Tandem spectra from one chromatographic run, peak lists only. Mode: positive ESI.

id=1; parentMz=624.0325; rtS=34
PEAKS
m/z 393.971 (2)
m/z 455.987 (2)
m/z 475.993 (2)
m/z 477.989 (4)
m/z 540.006 (11)
m/z 558.016 (4)
m/z 622.031 (100)
m/z 624.034 (2)

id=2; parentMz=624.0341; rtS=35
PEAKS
m/z 393.971 (3)
m/z 455.988 (3)
m/z 475.993 (3)
m/z 477.990 (5)
m/z 540.007 (12)
m/z 558.017 (4)
m/z 622.031 (100)

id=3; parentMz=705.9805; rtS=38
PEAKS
m/z 86.909 (14)
m/z 247.935 (16)
m/z 393.974 (19)
m/z 519.987 (15)
m/z 582.019 (26)
m/z 602.023 (92)
m/z 603.030 (23)
m/z 622.028 (35)
m/z 690.001 (20)
m/z 705.983 (100)

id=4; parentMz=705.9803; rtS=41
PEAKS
m/z 518.001 (9)
m/z 520.001 (12)
m/z 582.022 (21)
m/z 602.025 (79)
m/z 619.972 (11)
m/z 622.026 (21)
m/z 685.973 (24)
m/z 688.014 (10)
m/z 690.013 (13)
m/z 705.982 (100)

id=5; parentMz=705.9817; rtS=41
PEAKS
m/z 540.000 (18)
m/z 582.013 (30)
m/z 602.024 (80)
m/z 603.023 (17)
m/z 622.020 (38)
m/z 637.970 (21)
m/z 657.978 (15)
m/z 685.970 (38)
m/z 690.001 (18)
m/z 705.983 (100)

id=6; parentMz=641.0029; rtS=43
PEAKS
m/z 183.962 (10)
m/z 264.989 (10)
m/z 299.002 (10)
m/z 321.122 (11)
m/z 365.105 (16)
m/z 518.009 (11)
m/z 540.000 (21)
m/z 582.022 (14)
m/z 602.021 (100)
m/z 602.119 (11)

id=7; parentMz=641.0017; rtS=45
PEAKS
m/z 152.061 (15)
m/z 343.123 (11)
m/z 408.957 (11)
m/z 413.975 (13)
m/z 455.984 (15)
m/z 582.013 (18)
m/z 602.024 (100)
m/z 604.034 (14)
m/z 619.967 (13)
m/z 640.998 (18)

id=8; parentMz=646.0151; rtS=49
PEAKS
m/z 175.070 (5)
m/z 204.975 (6)
m/z 270.008 (6)
m/z 310.151 (5)
m/z 362.864 (5)
m/z 387.466 (5)
m/z 485.180 (6)
m/z 602.015 (9)
m/z 644.010 (100)
m/z 646.018 (11)

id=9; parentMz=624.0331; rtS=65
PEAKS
m/z 393.971 (3)
m/z 455.988 (3)
m/z 475.994 (3)
m/z 477.989 (5)
m/z 540.006 (14)
m/z 558.016 (4)
m/z 622.031 (100)
m/z 624.034 (2)

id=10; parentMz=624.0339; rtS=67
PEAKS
m/z 393.972 (3)
m/z 413.976 (2)
m/z 455.988 (3)
m/z 475.994 (3)
m/z 477.989 (6)
m/z 540.007 (14)
m/z 558.017 (4)
m/z 622.031 (100)
m/z 624.033 (2)

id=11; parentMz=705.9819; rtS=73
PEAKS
m/z 519.011 (7)
m/z 540.005 (9)
m/z 582.015 (14)
m/z 602.022 (80)
m/z 603.028 (14)
m/z 622.026 (10)
m/z 659.971 (8)
m/z 685.975 (11)
m/z 690.000 (8)
m/z 705.981 (100)

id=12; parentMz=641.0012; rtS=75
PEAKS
m/z 248.921 (8)
m/z 319.106 (8)
m/z 373.961 (9)
m/z 477.986 (9)
m/z 520.000 (7)
m/z 548.153 (7)
m/z 562.011 (8)
m/z 582.012 (16)
m/z 602.025 (100)
m/z 603.021 (14)

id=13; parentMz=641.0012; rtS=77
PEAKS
m/z 138.064 (13)
m/z 393.965 (16)
m/z 518.016 (13)
m/z 540.002 (14)
m/z 541.991 (14)
m/z 582.020 (19)
m/z 602.021 (100)
m/z 603.022 (20)
m/z 604.017 (12)
m/z 640.999 (14)

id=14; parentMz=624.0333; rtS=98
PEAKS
m/z 393.971 (3)
m/z 455.987 (3)
m/z 475.994 (3)
m/z 477.990 (5)
m/z 540.006 (12)
m/z 558.016 (5)
m/z 622.031 (100)
m/z 624.032 (2)

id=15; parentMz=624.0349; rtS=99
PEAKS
m/z 393.971 (3)
m/z 413.978 (2)
m/z 415.973 (2)
m/z 455.987 (3)
m/z 475.994 (3)
m/z 477.990 (5)
m/z 540.007 (14)
m/z 558.017 (4)
m/z 622.032 (100)
m/z 624.034 (2)

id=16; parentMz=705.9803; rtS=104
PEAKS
m/z 518.000 (11)
m/z 582.015 (15)
m/z 602.021 (87)
m/z 603.024 (22)
m/z 622.030 (9)
m/z 657.981 (12)
m/z 685.974 (24)
m/z 690.012 (12)
m/z 703.985 (9)
m/z 705.981 (100)

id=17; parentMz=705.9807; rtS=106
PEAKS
m/z 517.994 (8)
m/z 540.006 (10)
m/z 582.008 (28)
m/z 602.021 (96)
m/z 603.027 (17)
m/z 637.978 (9)
m/z 644.031 (6)
m/z 659.967 (6)
m/z 685.972 (16)
m/z 705.981 (100)

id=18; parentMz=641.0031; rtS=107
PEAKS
m/z 317.349 (13)
m/z 453.998 (12)
m/z 455.989 (23)
m/z 518.003 (18)
m/z 519.000 (15)
m/z 538.010 (13)
m/z 540.999 (16)
m/z 542.017 (12)
m/z 602.022 (100)
m/z 603.027 (21)

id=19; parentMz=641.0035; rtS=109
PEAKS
m/z 124.002 (12)
m/z 455.980 (11)
m/z 476.977 (15)
m/z 538.026 (11)
m/z 563.012 (12)
m/z 582.025 (19)
m/z 602.024 (100)
m/z 603.020 (26)
m/z 637.977 (18)
m/z 641.008 (10)

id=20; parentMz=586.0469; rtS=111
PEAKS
m/z 269.946 (14)
m/z 270.086 (13)
m/z 329.948 (14)
m/z 343.168 (13)
m/z 373.002 (12)
m/z 413.974 (21)
m/z 449.076 (12)
m/z 475.993 (42)
m/z 558.017 (100)
m/z 586.048 (64)

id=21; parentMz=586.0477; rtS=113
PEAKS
m/z 352.944 (16)
m/z 371.984 (11)
m/z 455.986 (14)
m/z 475.990 (22)
m/z 494.005 (11)
m/z 509.172 (12)
m/z 523.130 (11)
m/z 558.015 (100)
m/z 559.027 (14)
m/z 586.046 (37)

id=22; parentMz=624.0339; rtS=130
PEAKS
m/z 393.970 (3)
m/z 413.977 (2)
m/z 455.987 (3)
m/z 475.993 (3)
m/z 477.989 (5)
m/z 540.006 (13)
m/z 558.017 (4)
m/z 622.031 (100)
m/z 624.034 (2)

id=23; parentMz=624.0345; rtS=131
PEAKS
m/z 393.972 (3)
m/z 455.989 (2)
m/z 475.995 (3)
m/z 477.990 (5)
m/z 540.008 (13)
m/z 558.018 (4)
m/z 622.032 (100)
m/z 624.036 (2)

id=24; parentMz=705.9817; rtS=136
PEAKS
m/z 306.938 (6)
m/z 538.016 (6)
m/z 582.018 (32)
m/z 602.024 (90)
m/z 603.022 (16)
m/z 604.015 (6)
m/z 644.006 (7)
m/z 665.970 (7)
m/z 685.975 (28)
m/z 705.981 (100)

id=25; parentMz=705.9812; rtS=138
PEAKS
m/z 250.006 (6)
m/z 582.016 (14)
m/z 602.023 (77)
m/z 603.023 (19)
m/z 604.025 (6)
m/z 659.978 (7)
m/z 685.979 (24)
m/z 689.998 (9)
m/z 703.991 (8)
m/z 705.981 (100)

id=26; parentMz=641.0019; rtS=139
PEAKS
m/z 350.950 (13)
m/z 435.981 (11)
m/z 453.991 (12)
m/z 455.991 (16)
m/z 519.991 (15)
m/z 582.018 (11)
m/z 602.023 (100)
m/z 603.024 (22)
m/z 604.023 (16)
m/z 617.980 (13)

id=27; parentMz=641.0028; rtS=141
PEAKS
m/z 206.970 (13)
m/z 455.988 (30)
m/z 476.675 (15)
m/z 518.002 (14)
m/z 539.994 (13)
m/z 542.014 (17)
m/z 562.008 (14)
m/z 582.013 (24)
m/z 602.022 (100)
m/z 603.018 (19)

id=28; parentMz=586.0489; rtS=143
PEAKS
m/z 349.978 (12)
m/z 378.006 (13)
m/z 437.263 (14)
m/z 455.990 (19)
m/z 475.991 (29)
m/z 494.007 (25)
m/z 504.093 (12)
m/z 558.015 (100)
m/z 559.018 (23)
m/z 586.044 (55)

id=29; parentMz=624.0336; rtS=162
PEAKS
m/z 393.971 (3)
m/z 455.988 (2)
m/z 475.992 (3)
m/z 477.989 (5)
m/z 540.006 (12)
m/z 558.016 (4)
m/z 622.031 (100)
m/z 624.033 (2)

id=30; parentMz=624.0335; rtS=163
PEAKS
m/z 393.971 (3)
m/z 455.988 (2)
m/z 475.993 (2)
m/z 477.989 (4)
m/z 540.007 (12)
m/z 558.016 (4)
m/z 622.031 (100)
m/z 624.033 (2)

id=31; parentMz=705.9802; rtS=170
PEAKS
m/z 484.103 (12)
m/z 501.384 (12)
m/z 577.155 (14)
m/z 582.015 (16)
m/z 602.024 (67)
m/z 657.977 (16)
m/z 685.966 (18)
m/z 689.992 (16)
m/z 704.352 (18)
m/z 705.981 (100)

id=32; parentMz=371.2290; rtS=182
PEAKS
m/z 120.082 (18)
m/z 129.102 (52)
m/z 130.049 (12)
m/z 157.133 (36)
m/z 171.112 (13)
m/z 185.127 (11)
m/z 187.108 (100)
m/z 197.166 (17)
m/z 215.139 (35)
m/z 229.155 (15)

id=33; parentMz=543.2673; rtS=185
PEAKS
m/z 110.072 (69)
m/z 129.103 (28)
m/z 173.128 (22)
m/z 201.126 (38)
m/z 229.156 (38)
m/z 230.115 (24)
m/z 279.135 (100)
m/z 336.202 (32)
m/z 439.158 (26)
m/z 510.193 (24)

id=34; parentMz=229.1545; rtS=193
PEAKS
m/z 143.073 (5)
m/z 154.065 (49)
m/z 155.067 (12)
m/z 158.098 (14)
m/z 168.080 (6)
m/z 180.067 (5)
m/z 181.076 (100)
m/z 182.079 (29)
m/z 199.087 (45)
m/z 200.090 (16)

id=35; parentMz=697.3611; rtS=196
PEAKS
m/z 120.081 (6)
m/z 136.075 (4)
m/z 143.119 (4)
m/z 173.128 (6)
m/z 201.123 (6)
m/z 215.141 (4)
m/z 227.106 (5)
m/z 229.153 (6)
m/z 263.139 (4)
m/z 697.362 (100)

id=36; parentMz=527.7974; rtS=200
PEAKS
m/z 120.080 (96)
m/z 159.077 (40)
m/z 166.085 (47)
m/z 177.102 (89)
m/z 185.090 (28)
m/z 187.107 (100)
m/z 205.098 (50)
m/z 306.144 (27)
m/z 441.172 (27)
m/z 458.199 (44)

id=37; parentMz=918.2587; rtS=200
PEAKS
m/z 140.069 (2)
m/z 145.011 (1)
m/z 162.084 (3)
m/z 163.016 (1)
m/z 414.224 (1)
m/z 432.229 (3)
m/z 882.245 (1)
m/z 900.250 (7)
m/z 901.254 (3)
m/z 918.259 (100)

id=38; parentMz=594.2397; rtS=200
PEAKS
m/z 136.039 (12)
m/z 157.055 (14)
m/z 162.084 (10)
m/z 188.020 (8)
m/z 205.041 (7)
m/z 207.057 (7)
m/z 228.073 (13)
m/z 576.233 (30)
m/z 577.236 (8)
m/z 594.239 (100)

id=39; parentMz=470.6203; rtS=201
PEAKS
m/z 120.048 (16)
m/z 129.069 (13)
m/z 140.069 (22)
m/z 162.084 (71)
m/z 243.067 (15)
m/z 391.078 (20)
m/z 415.225 (13)
m/z 432.230 (24)
m/z 453.113 (15)
m/z 462.119 (100)

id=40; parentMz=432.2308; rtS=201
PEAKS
m/z 140.069 (10)
m/z 161.088 (5)
m/z 162.084 (29)
m/z 173.083 (7)
m/z 215.121 (4)
m/z 273.148 (4)
m/z 396.218 (12)
m/z 414.224 (52)
m/z 415.227 (16)
m/z 432.231 (100)

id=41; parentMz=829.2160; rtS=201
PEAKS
m/z 120.046 (5)
m/z 136.038 (5)
m/z 159.047 (5)
m/z 177.065 (4)
m/z 229.061 (5)
m/z 229.091 (8)
m/z 284.122 (5)
m/z 287.023 (5)
m/z 403.105 (4)
m/z 829.216 (100)

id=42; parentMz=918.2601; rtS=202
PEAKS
m/z 140.069 (2)
m/z 145.011 (1)
m/z 162.084 (3)
m/z 163.016 (1)
m/z 414.227 (1)
m/z 432.231 (3)
m/z 882.245 (1)
m/z 900.254 (6)
m/z 901.254 (3)
m/z 918.260 (100)

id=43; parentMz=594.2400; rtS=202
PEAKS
m/z 136.039 (14)
m/z 140.069 (8)
m/z 157.055 (12)
m/z 162.084 (12)
m/z 188.021 (9)
m/z 205.042 (9)
m/z 228.074 (11)
m/z 576.234 (32)
m/z 577.237 (14)
m/z 594.239 (100)

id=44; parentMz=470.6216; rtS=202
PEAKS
m/z 120.049 (28)
m/z 140.070 (20)
m/z 162.084 (68)
m/z 215.082 (22)
m/z 229.094 (33)
m/z 347.004 (25)
m/z 391.088 (20)
m/z 432.230 (37)
m/z 453.117 (22)
m/z 462.120 (100)

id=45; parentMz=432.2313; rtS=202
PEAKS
m/z 140.070 (10)
m/z 159.999 (8)
m/z 162.084 (23)
m/z 173.084 (8)
m/z 273.054 (6)
m/z 273.149 (6)
m/z 396.218 (15)
m/z 414.224 (59)
m/z 415.228 (17)
m/z 432.230 (100)

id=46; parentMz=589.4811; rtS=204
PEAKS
m/z 120.113 (82)
m/z 133.121 (85)
m/z 143.155 (57)
m/z 155.113 (52)
m/z 159.134 (56)
m/z 183.161 (63)
m/z 201.176 (45)
m/z 215.197 (63)
m/z 586.960 (100)
m/z 587.522 (57)

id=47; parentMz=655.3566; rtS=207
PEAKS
m/z 133.087 (11)
m/z 155.073 (4)
m/z 177.111 (4)
m/z 215.139 (6)
m/z 229.155 (4)
m/z 393.210 (4)
m/z 652.341 (17)
m/z 652.843 (8)
m/z 653.344 (7)
m/z 655.351 (100)

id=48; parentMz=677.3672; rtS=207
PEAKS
m/z 133.087 (4)
m/z 177.112 (2)
m/z 393.210 (2)
m/z 437.239 (3)
m/z 481.260 (2)
m/z 525.284 (2)
m/z 674.356 (11)
m/z 674.857 (8)
m/z 675.360 (7)
m/z 677.365 (100)

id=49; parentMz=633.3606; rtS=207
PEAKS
m/z 120.082 (34)
m/z 133.087 (100)
m/z 173.127 (30)
m/z 177.112 (37)
m/z 201.125 (31)
m/z 229.153 (25)
m/z 233.162 (24)
m/z 630.327 (30)
m/z 630.831 (64)
m/z 631.330 (61)

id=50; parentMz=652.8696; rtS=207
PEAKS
m/z 133.086 (100)
m/z 136.077 (30)
m/z 155.072 (33)
m/z 177.112 (74)
m/z 215.141 (39)
m/z 229.155 (27)
m/z 243.125 (31)
m/z 349.183 (31)
m/z 393.211 (38)
m/z 481.259 (30)

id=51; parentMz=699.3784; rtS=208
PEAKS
m/z 133.086 (5)
m/z 177.113 (2)
m/z 305.158 (2)
m/z 437.237 (3)
m/z 481.259 (4)
m/z 696.369 (11)
m/z 696.868 (9)
m/z 697.370 (7)
m/z 697.873 (3)
m/z 699.377 (100)

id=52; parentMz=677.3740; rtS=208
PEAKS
m/z 110.072 (21)
m/z 133.085 (100)
m/z 155.072 (28)
m/z 177.111 (58)
m/z 287.151 (20)
m/z 437.236 (21)
m/z 481.259 (25)
m/z 674.353 (85)
m/z 674.858 (57)
m/z 675.357 (47)

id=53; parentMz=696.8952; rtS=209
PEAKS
m/z 133.086 (100)
m/z 177.112 (46)
m/z 261.132 (28)
m/z 287.149 (24)
m/z 305.157 (27)
m/z 393.210 (38)
m/z 437.236 (28)
m/z 481.260 (46)
m/z 525.286 (36)
m/z 569.318 (24)

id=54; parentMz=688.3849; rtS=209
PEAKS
m/z 133.084 (100)
m/z 136.078 (36)
m/z 229.153 (54)
m/z 261.130 (52)
m/z 305.157 (47)
m/z 349.182 (58)
m/z 393.209 (83)
m/z 437.236 (56)
m/z 481.264 (69)
m/z 525.285 (51)

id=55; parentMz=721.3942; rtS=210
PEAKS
m/z 133.086 (7)
m/z 177.112 (4)
m/z 437.234 (3)
m/z 481.263 (3)
m/z 525.288 (2)
m/z 718.386 (10)
m/z 718.883 (8)
m/z 719.381 (7)
m/z 719.885 (2)
m/z 721.391 (100)

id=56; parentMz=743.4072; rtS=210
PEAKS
m/z 133.086 (5)
m/z 177.112 (3)
m/z 349.181 (2)
m/z 481.263 (3)
m/z 525.290 (3)
m/z 740.395 (14)
m/z 740.895 (7)
m/z 741.395 (7)
m/z 741.901 (3)
m/z 743.404 (100)

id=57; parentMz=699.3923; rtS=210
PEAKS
m/z 133.086 (100)
m/z 177.112 (44)
m/z 287.148 (25)
m/z 349.182 (33)
m/z 361.174 (64)
m/z 362.174 (31)
m/z 393.213 (25)
m/z 696.368 (80)
m/z 696.869 (69)
m/z 697.367 (61)

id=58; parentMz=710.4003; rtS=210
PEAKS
m/z 120.080 (78)
m/z 133.087 (100)
m/z 177.111 (50)
m/z 261.134 (56)
m/z 393.212 (86)
m/z 437.235 (78)
m/z 438.239 (69)
m/z 481.262 (69)
m/z 525.286 (60)
m/z 535.292 (53)

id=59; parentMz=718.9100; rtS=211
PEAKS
m/z 133.086 (100)
m/z 155.069 (42)
m/z 177.113 (60)
m/z 243.125 (24)
m/z 305.157 (25)
m/z 349.187 (31)
m/z 437.238 (25)
m/z 481.260 (41)
m/z 525.292 (64)
m/z 569.315 (27)

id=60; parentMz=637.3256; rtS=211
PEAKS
m/z 271.145 (4)
m/z 343.167 (36)
m/z 344.175 (100)
m/z 345.178 (21)
m/z 346.179 (2)
m/z 469.258 (15)
m/z 470.263 (5)
m/z 512.240 (11)
m/z 513.244 (4)
m/z 637.326 (33)

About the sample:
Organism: Homo sapiens
MS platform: maXis
Study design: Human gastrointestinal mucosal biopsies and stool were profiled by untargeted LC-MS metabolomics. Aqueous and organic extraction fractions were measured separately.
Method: organic extract, maXis
Material: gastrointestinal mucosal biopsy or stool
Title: Human dataset
